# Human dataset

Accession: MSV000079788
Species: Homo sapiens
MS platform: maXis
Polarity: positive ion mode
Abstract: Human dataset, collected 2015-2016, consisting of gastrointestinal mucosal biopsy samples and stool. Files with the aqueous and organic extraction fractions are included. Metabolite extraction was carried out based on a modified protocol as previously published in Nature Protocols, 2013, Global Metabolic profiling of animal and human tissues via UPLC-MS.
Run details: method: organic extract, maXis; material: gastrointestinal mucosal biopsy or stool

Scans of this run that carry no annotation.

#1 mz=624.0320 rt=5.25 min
(622.028 100)
(540.005 12)
(477.988 6)
(393.968 4)
(558.013 3)
(475.992 3)

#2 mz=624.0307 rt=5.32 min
(622.028 100)
(540.005 12)
(477.988 5)
(558.014 4)
(393.969 3)
(475.991 3)

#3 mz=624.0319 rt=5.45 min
(622.028 100)
(540.005 13)
(477.988 4)
(558.015 4)
(393.970 3)

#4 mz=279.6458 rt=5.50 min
(184.075 100)
(125.000 87)
(213.955 59)
(180.955 56)
(166.063 53)
(162.945 48)
(210.964 40)
(181.025 37)
(98.986 36)
(140.981 35)
(240.098 35)
(104.104 32)
(167.034 31)
(173.921 28)
(187.925 28)
(112.993 28)
(119.086 25)
(156.888 24)

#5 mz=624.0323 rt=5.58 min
(622.029 100)
(540.004 12)
(477.988 5)
(558.014 4)
(475.991 3)
(393.969 3)

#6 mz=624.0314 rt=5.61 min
(622.029 100)
(540.005 11)
(477.988 6)
(558.014 5)

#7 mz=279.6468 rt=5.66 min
(184.072 100)
(162.945 56)
(136.930 51)
(104.108 36)
(118.920 33)
(180.957 32)
(112.990 29)
(172.953 25)
(210.966 21)
(125.000 18)
(154.940 17)
(192.959 16)
(139.032 15)
(131.000 14)
(228.977 14)
(198.967 13)
(98.983 12)
(185.075 12)

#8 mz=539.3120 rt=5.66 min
(483.246 100)
(104.106 52)
(337.272 20)
(146.981 20)
(184.072 13)
(484.251 11)
(502.330 10)
(337.206 7)
(473.194 6)
(319.190 6)
(439.220 6)
(105.111 5)
(338.279 5)
(210.969 4)
(240.097 4)
(109.102 4)
(474.201 4)
(509.775 4)

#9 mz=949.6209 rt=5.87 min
(496.338 100)
(497.341 27)
(184.073 19)
(104.106 12)
(478.329 5)
(498.343 4)

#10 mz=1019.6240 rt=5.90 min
(496.336 100)
(184.072 32)
(497.339 29)
(104.106 23)
(991.664 10)
(478.326 9)
(673.236 7)
(498.341 5)
(992.666 5)
(378.985 4)
(479.328 3)

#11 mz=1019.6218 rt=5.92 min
(496.334 100)
(184.072 41)
(104.106 30)
(497.338 24)
(478.324 10)
(991.659 8)
(673.236 7)
(378.984 6)
(498.341 5)
(992.665 5)
(519.318 4)
(510.348 4)
(674.238 3)

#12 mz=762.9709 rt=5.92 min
(104.105 100)
(459.240 40)
(184.072 30)
(515.308 27)
(518.317 25)
(478.323 22)
(515.810 22)
(496.335 18)
(313.270 14)
(485.769 14)
(519.320 11)
(479.330 11)
(516.314 9)
(762.972 8)
(486.267 7)
(359.174 7)
(497.336 7)
(240.100 6)

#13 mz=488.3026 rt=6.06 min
(313.272 100)
(257.150 74)
(314.276 32)
(281.157 31)
(380.228 25)
(275.160 20)
(155.008 12)
(272.151 12)
(235.170 11)
(315.278 9)
(380.730 9)
(282.160 8)
(98.984 8)
(219.137 7)
(173.017 7)
(239.237 7)
(389.235 6)
(389.734 5)

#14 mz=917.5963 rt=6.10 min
(339.288 100)
(480.308 95)
(438.296 68)
(462.296 28)
(481.310 26)
(340.292 23)
(439.300 19)
(266.283 17)
(284.293 13)
(308.292 11)
(419.253 10)
(420.284 8)
(216.063 8)
(155.009 6)
(463.300 5)
(482.313 4)
(341.294 4)
(267.286 3)

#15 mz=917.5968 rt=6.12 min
(339.289 100)
(480.308 83)
(438.296 60)
(340.291 22)
(462.297 20)
(481.310 20)
(266.284 16)
(439.299 12)
(419.253 10)
(420.285 9)
(308.293 8)
(284.294 8)
(463.301 7)
(216.062 7)
(155.009 5)
(198.050 4)
(265.254 4)
(267.287 4)

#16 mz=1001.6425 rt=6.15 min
(522.349 100)
(523.351 28)
(184.071 23)
(480.338 20)
(104.106 11)
(481.342 8)
(524.356 7)
(504.336 5)

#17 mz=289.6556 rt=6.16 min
(184.071 100)
(237.990 65)
(256.001 64)
(124.998 56)
(196.926 55)
(214.937 47)
(240.095 43)
(104.105 34)
(199.935 28)
(170.913 28)
(181.023 25)
(188.922 21)
(269.004 20)
(259.007 18)
(166.058 17)
(258.007 16)
(202.935 15)
(274.014 14)

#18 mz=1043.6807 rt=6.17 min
(522.346 100)
(523.347 38)
(184.070 28)
(1043.679 17)
(104.105 14)
(504.333 7)
(524.349 5)

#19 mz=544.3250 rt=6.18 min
(485.253 100)
(104.105 27)
(486.256 23)
(146.978 19)
(544.324 17)
(339.281 16)
(184.068 5)
(487.259 4)
(504.333 4)

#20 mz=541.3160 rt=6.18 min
(485.253 100)
(104.105 41)
(146.978 21)
(339.281 20)
(486.254 12)
(504.333 9)
(475.201 6)
(184.069 6)
(505.335 4)
(340.284 3)

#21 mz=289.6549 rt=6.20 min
(184.070 100)
(256.002 84)
(124.998 52)
(240.095 49)
(104.105 46)
(199.934 43)
(214.938 43)
(196.927 40)
(102.089 38)
(237.991 37)
(181.024 33)
(252.953 29)
(258.005 25)
(170.912 24)
(223.995 24)
(166.059 24)
(201.930 22)
(213.946 21)

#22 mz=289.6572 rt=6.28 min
(184.074 100)
(124.999 62)
(237.989 51)
(256.002 45)
(196.929 44)
(104.106 36)
(206.927 31)
(214.940 28)
(240.098 26)
(133.063 23)
(259.012 23)
(188.921 22)
(178.915 21)
(261.005 21)
(223.998 20)
(269.011 19)
(193.027 18)
(225.990 18)

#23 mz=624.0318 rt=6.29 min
(622.029 100)
(540.004 13)
(477.988 6)
(558.016 4)
(624.031 4)
(475.993 3)
(393.969 3)

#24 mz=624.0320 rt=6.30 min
(622.029 100)
(540.004 12)
(477.988 5)
(558.014 4)
(475.991 4)
(393.969 3)

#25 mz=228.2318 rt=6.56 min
(228.231 100)
(144.918 16)
(97.967 14)
(143.083 14)
(118.941 13)
(132.092 11)
(164.933 11)
(131.080 10)
(163.943 10)
(105.060 10)
(100.933 10)
(161.962 9)
(135.939 9)
(116.930 9)
(185.922 9)
(222.065 9)
(102.929 9)
(156.987 9)

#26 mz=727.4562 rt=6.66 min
(727.457 100)
(184.071 5)
(387.267 2)
(420.227 2)
(552.019 2)
(354.301 2)
(109.104 2)
(312.963 2)
(374.031 2)
(412.073 2)
(492.856 2)
(271.152 2)
(519.259 2)
(524.362 2)
(164.074 2)
(325.209 2)
(600.211 2)
(323.898 2)

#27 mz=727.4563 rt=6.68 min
(727.458 100)
(341.297 5)
(184.073 5)
(724.525 3)
(405.082 2)
(405.182 2)
(450.981 2)
(173.017 2)
(165.089 2)
(247.196 2)
(442.268 2)
(548.294 2)
(357.142 2)
(265.263 2)
(463.301 2)
(648.094 2)
(348.212 2)
(387.333 2)

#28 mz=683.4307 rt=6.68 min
(683.431 100)
(341.303 3)
(184.074 3)
(342.312 2)
(193.116 2)
(622.031 2)
(551.109 1)
(477.232 1)
(354.278 1)
(279.118 1)
(338.183 1)
(435.187 1)
(126.878 1)
(177.088 1)
(195.071 1)
(271.846 1)
(629.267 1)
(361.933 1)

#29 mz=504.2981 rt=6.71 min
(461.256 100)
(341.300 51)
(462.259 28)
(443.246 14)
(194.999 13)
(342.302 12)
(477.221 9)
(504.299 9)
(120.963 7)
(210.964 7)
(381.292 6)
(308.938 5)
(463.264 5)
(495.232 5)
(136.927 4)
(478.224 4)
(364.965 3)
(444.250 3)

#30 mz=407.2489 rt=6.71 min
(169.023 100)
(112.997 62)
(192.958 10)
(139.015 9)
(322.058 6)
(213.948 6)
(187.057 6)
(235.165 5)
(318.915 5)
(77.929 5)
(233.965 5)
(170.031 5)
(114.000 5)
(213.982 5)
(276.927 5)
(149.025 5)
(271.969 5)
(49.958 4)

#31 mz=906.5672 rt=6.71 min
(341.300 100)
(482.317 60)
(342.302 27)
(464.305 21)
(421.261 14)
(483.317 13)
(310.304 11)
(216.059 9)
(465.307 7)
(155.008 6)
(198.049 4)
(343.305 3)
(484.325 3)

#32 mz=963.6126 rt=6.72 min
(482.310 100)
(341.296 94)
(464.299 23)
(483.313 23)
(342.298 18)
(421.258 9)
(310.301 7)
(465.303 6)
(216.056 5)
(484.314 4)

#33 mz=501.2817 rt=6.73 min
(461.249 100)
(341.294 71)
(477.213 26)
(443.238 17)
(495.226 16)
(308.935 16)
(194.997 16)
(364.961 13)
(290.926 13)
(462.251 13)
(459.203 12)
(136.926 12)
(192.953 9)
(346.951 9)
(210.961 9)
(228.971 7)
(252.910 7)
(326.942 7)

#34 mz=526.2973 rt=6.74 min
(184.068 100)
(341.294 32)
(524.353 17)
(104.104 15)
(124.996 8)
(185.071 8)
(506.344 6)
(342.297 5)
(354.292 4)
(258.103 4)
(173.015 4)

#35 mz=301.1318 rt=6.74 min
(136.927 100)
(154.937 45)
(192.951 34)
(172.948 33)
(210.962 30)
(299.341 24)
(118.915 22)
(228.972 20)
(186.219 11)
(211.966 10)
(159.189 9)
(301.130 8)
(190.955 8)
(174.941 6)
(180.947 5)
(197.972 5)
(184.062 5)
(192.982 5)

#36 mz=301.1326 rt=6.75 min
(136.927 100)
(154.936 38)
(228.971 37)
(299.342 36)
(184.068 33)
(192.950 29)
(210.962 27)
(118.917 26)
(301.134 21)
(162.943 19)
(172.947 18)
(180.953 14)
(104.102 13)
(298.333 13)
(129.060 12)
(198.961 11)
(174.939 11)
(124.993 11)

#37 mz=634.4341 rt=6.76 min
(291.223 100)
(247.198 99)
(184.067 95)
(133.082 58)
(165.086 39)
(617.403 37)
(491.269 36)
(335.249 31)
(177.107 28)
(221.134 26)
(121.059 26)
(265.162 26)
(317.238 25)
(147.077 25)
(292.226 22)
(211.127 20)
(634.430 20)
(104.105 19)

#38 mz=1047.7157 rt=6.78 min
(524.363 100)
(525.365 29)
(184.070 22)
(1047.715 14)
(104.105 11)
(506.351 4)
(526.367 4)

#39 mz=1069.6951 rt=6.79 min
(546.343 100)
(104.105 34)
(487.271 33)
(547.346 28)
(524.361 22)
(1069.694 16)
(488.273 8)
(548.347 8)
(184.070 8)
(538.378 4)
(525.365 4)

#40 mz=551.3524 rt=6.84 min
(551.354 100)
(367.320 11)
(184.073 10)
(506.357 5)
(155.010 3)
(368.324 3)
(425.209 2)
(380.314 2)
(104.107 2)
(539.264 2)
(341.309 2)
(282.004 1)
(240.109 1)
(258.008 1)
(220.036 1)
(186.088 1)
(241.040 1)
(256.006 1)

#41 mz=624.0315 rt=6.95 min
(622.029 100)
(540.004 11)
(477.988 5)
(558.015 4)
(393.969 4)
(455.986 3)

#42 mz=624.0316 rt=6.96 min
(622.029 100)
(540.005 12)
(477.989 4)
(558.016 4)
(393.970 3)

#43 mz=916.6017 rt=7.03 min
(466.328 100)
(467.331 28)
(294.313 23)
(448.316 23)
(312.326 21)
(313.330 7)
(423.286 5)
(449.309 5)
(550.382 5)
(142.023 5)
(295.322 5)
(468.331 5)
(155.008 4)
(393.292 4)
(466.230 3)

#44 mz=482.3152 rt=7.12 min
(341.300 100)
(342.300 21)
(310.302 11)
(403.121 11)
(140.991 11)
(439.137 11)
(311.304 8)
(186.083 8)
(280.973 8)
(339.295 8)
(322.771 8)
(437.186 7)
(197.003 7)
(247.206 7)
(173.015 7)
(322.083 7)
(387.106 7)
(267.258 7)

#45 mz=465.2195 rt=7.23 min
(465.218 100)
(294.305 43)
(409.159 18)
(312.310 14)
(463.202 11)
(197.018 9)
(339.278 9)
(463.281 8)
(112.998 8)
(292.292 7)
(98.982 7)
(295.308 7)
(309.112 7)
(310.306 7)
(245.086 6)
(209.115 6)
(254.048 6)
(278.129 6)

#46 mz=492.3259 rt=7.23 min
(320.317 100)
(338.330 29)
(492.323 19)
(184.066 16)
(321.320 13)
(332.114 12)
(474.313 11)
(448.217 10)
(232.072 9)
(313.267 8)
(261.133 7)
(155.005 7)
(175.107 7)
(419.199 7)
(418.292 7)
(101.121 7)
(414.313 7)
(112.114 7)

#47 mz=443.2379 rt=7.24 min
(331.118 100)
(175.009 54)
(275.061 36)
(332.122 33)
(176.015 28)
(231.070 23)
(387.180 20)
(95.080 18)
(270.292 14)
(414.775 13)
(149.135 13)
(152.060 13)
(184.977 13)
(207.005 13)
(315.083 13)
(181.022 12)
(175.172 12)
(141.951 12)

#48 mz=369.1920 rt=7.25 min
(119.081 100)
(133.060 19)
(120.084 11)
(159.110 10)
(91.050 10)
(135.073 9)
(107.082 9)
(117.066 8)
(105.068 6)
(280.805 4)
(103.050 4)

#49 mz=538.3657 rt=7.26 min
(184.066 100)
(538.363 33)
(520.350 15)
(355.304 13)
(104.104 12)
(285.945 11)
(124.995 10)
(185.068 9)
(258.099 9)
(270.057 9)
(166.057 9)
(133.059 6)
(402.096 6)
(233.143 5)
(318.948 5)
(158.996 5)
(443.061 5)
(157.059 5)

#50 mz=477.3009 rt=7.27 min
(477.300 100)
(119.080 11)
(147.115 8)
(320.982 8)
(274.950 8)
(391.097 8)
(156.096 8)
(225.089 8)
(194.028 7)
(305.233 7)
(195.040 7)
(313.800 7)
(142.117 7)
(179.876 7)
(311.351 7)
(309.129 7)
(437.106 7)
(282.840 7)

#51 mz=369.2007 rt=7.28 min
(119.084 100)
(135.078 16)
(133.063 13)
(107.084 12)
(120.087 11)
(159.115 5)
(117.068 4)
(144.091 4)
(105.069 3)
(91.051 3)

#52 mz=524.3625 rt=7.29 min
(184.071 100)
(341.299 41)
(104.105 33)
(521.334 23)
(524.364 22)
(522.338 22)
(342.306 14)
(354.297 14)
(185.075 8)
(155.007 8)
(291.988 7)
(337.202 7)
(166.058 6)
(124.994 6)
(352.865 6)
(258.115 6)
(308.293 6)
(421.271 6)

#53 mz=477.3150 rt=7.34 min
(477.316 100)
(308.330 18)
(326.340 15)
(339.292 14)
(127.033 11)
(333.767 11)
(291.289 10)
(169.025 9)
(169.987 9)
(295.112 9)
(334.821 9)
(348.904 9)
(395.947 9)
(140.992 9)
(280.225 9)
(178.013 8)
(197.936 8)
(220.099 8)

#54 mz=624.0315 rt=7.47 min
(622.029 100)
(540.004 11)
(477.989 5)
(558.016 4)
(475.992 3)

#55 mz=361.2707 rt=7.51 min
(361.271 100)
(94.971 12)
(124.965 12)
(154.008 12)
(237.999 12)
(97.969 12)
(229.904 11)
(195.919 11)
(157.980 11)
(306.373 11)
(121.957 11)
(258.850 11)
(235.009 11)
(196.067 11)
(199.070 11)
(203.067 11)
(325.370 11)
(280.268 10)

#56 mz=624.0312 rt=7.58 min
(622.028 100)
(540.005 11)
(477.988 5)
(558.015 4)
(393.969 3)
(413.975 3)

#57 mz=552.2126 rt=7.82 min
(285.953 100)
(247.939 76)
(229.926 72)
(211.916 70)
(212.923 37)
(282.123 36)
(227.946 33)
(184.019 31)
(169.999 30)
(239.947 30)
(230.934 27)
(257.955 27)
(184.072 26)
(255.942 25)
(188.014 24)
(245.952 23)
(242.956 21)
(301.148 20)

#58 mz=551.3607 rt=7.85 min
(282.127 100)
(170.001 80)
(188.014 66)
(184.018 64)
(319.156 57)
(283.133 56)
(229.924 50)
(113.975 46)
(301.146 44)
(284.145 42)
(285.951 41)
(155.985 41)
(127.991 40)
(320.160 39)
(159.978 36)
(227.943 35)
(142.007 33)
(212.049 33)

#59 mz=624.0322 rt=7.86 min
(622.028 100)
(540.004 11)
(477.988 5)
(558.016 4)
(393.969 4)
(475.991 3)
(624.031 3)
(455.985 3)

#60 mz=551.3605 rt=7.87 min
(282.127 100)
(188.012 84)
(301.145 70)
(170.000 63)
(283.135 56)
(129.971 51)
(184.015 43)
(285.951 41)
(284.142 40)
(198.031 36)
(113.974 32)
(319.156 32)
(212.927 31)
(211.917 30)
(141.971 28)
(212.050 28)
(229.927 27)
(245.954 27)

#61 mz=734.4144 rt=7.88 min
(184.073 100)
(468.154 97)
(430.140 75)
(524.216 57)
(240.954 57)
(469.156 54)
(257.958 44)
(239.948 43)
(394.116 42)
(486.208 40)
(431.150 38)
(413.134 37)
(525.219 32)
(282.130 32)
(395.121 31)
(412.131 31)
(348.110 28)
(266.967 26)

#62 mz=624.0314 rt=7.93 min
(622.029 100)
(540.004 12)
(477.988 5)
(558.016 5)
(475.992 4)

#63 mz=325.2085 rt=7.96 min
(186.218 100)
(209.116 23)
(215.887 17)
(189.143 17)
(163.121 14)
(152.156 14)
(148.007 13)
(210.885 13)
(151.109 13)
(187.219 12)
(238.063 12)
(141.973 11)
(153.060 11)
(111.104 11)
(159.099 11)
(205.052 11)
(53.985 10)
(149.131 10)

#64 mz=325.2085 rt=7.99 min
(186.219 100)
(233.895 32)
(184.203 20)
(244.815 16)
(109.102 16)
(303.793 15)
(185.208 15)
(133.056 14)
(124.076 14)
(246.906 14)
(182.978 13)
(262.979 12)
(264.827 12)
(309.907 12)
(130.011 12)
(145.098 12)
(169.028 12)
(228.146 12)

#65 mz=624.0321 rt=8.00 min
(622.028 100)
(540.005 14)
(477.987 6)
(558.014 5)
(393.970 4)
(455.986 3)
(475.994 3)
(624.032 3)

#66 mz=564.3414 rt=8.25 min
(219.174 100)
(217.160 20)
(260.165 19)
(220.178 17)
(346.175 17)
(137.066 10)
(221.182 9)
(203.137 9)
(347.185 9)
(218.160 8)
(414.777 7)
(129.103 7)
(258.058 7)
(316.083 6)
(295.962 6)
(179.110 6)
(406.267 6)
(128.875 6)

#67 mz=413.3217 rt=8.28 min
(413.321 100)
(376.317 53)
(353.183 17)
(356.197 16)
(337.179 16)
(355.186 15)
(339.223 15)
(251.046 12)
(165.058 11)
(283.254 11)
(88.959 11)
(115.952 11)
(133.967 11)
(321.206 11)
(127.992 11)
(133.065 11)
(265.085 11)
(350.372 11)

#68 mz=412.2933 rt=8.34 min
(376.316 100)
(355.189 14)
(162.010 14)
(282.131 13)
(159.974 12)
(377.322 12)
(238.064 12)
(269.084 10)
(141.958 10)
(148.043 9)
(304.893 9)
(351.254 9)
(225.051 9)
(196.986 8)
(375.344 8)
(177.161 8)
(159.081 8)
(343.221 8)

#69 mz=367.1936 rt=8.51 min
(367.196 100)
(159.114 22)
(97.966 22)
(209.047 20)
(213.172 15)
(192.074 14)
(173.059 14)
(119.085 14)
(165.043 13)
(111.979 13)
(113.095 13)
(123.008 12)
(152.016 12)
(227.059 12)
(289.186 12)
(143.083 12)
(168.988 12)
(171.111 12)

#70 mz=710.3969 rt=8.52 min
(383.167 100)
(384.170 33)
(382.161 30)
(208.016 19)
(165.970 13)
(380.140 12)
(385.167 11)
(248.049 11)
(226.041 10)
(235.036 10)
(200.027 10)
(184.073 9)
(287.072 9)
(196.020 9)
(186.013 9)
(182.001 9)
(210.028 9)
(150.985 9)

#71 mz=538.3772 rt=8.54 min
(397.360 100)
(398.362 27)
(497.270 24)
(366.366 18)
(498.273 8)
(367.365 7)
(216.058 7)
(98.983 6)
(251.048 5)
(441.207 5)
(443.220 4)
(397.424 4)
(399.374 4)
(229.206 4)
(362.991 4)
(207.209 4)
(232.950 4)
(96.090 4)

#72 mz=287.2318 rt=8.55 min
(105.068 100)
(142.075 45)
(159.113 42)
(131.082 41)
(157.098 40)
(91.051 34)
(171.113 34)
(119.082 30)
(143.082 29)
(287.230 27)
(199.144 26)
(145.100 23)
(213.156 22)
(129.067 21)
(117.067 20)
(269.225 20)
(270.228 19)
(285.211 18)

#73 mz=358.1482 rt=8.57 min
(154.994 100)
(140.980 93)
(211.020 65)
(176.988 53)
(185.004 53)
(152.982 52)
(184.979 49)
(189.001 43)
(229.029 42)
(164.989 42)
(148.986 40)
(166.995 35)
(170.988 34)
(153.987 33)
(150.976 33)
(223.019 31)
(174.983 31)
(181.011 30)

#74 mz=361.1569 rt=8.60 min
(130.995 100)
(185.007 97)
(189.000 95)
(140.980 89)
(167.002 89)
(150.976 78)
(157.011 74)
(142.995 69)
(170.992 69)
(163.000 66)
(198.996 65)
(139.001 62)
(172.985 61)
(154.994 60)
(165.017 59)
(164.993 58)
(191.029 55)
(193.024 51)
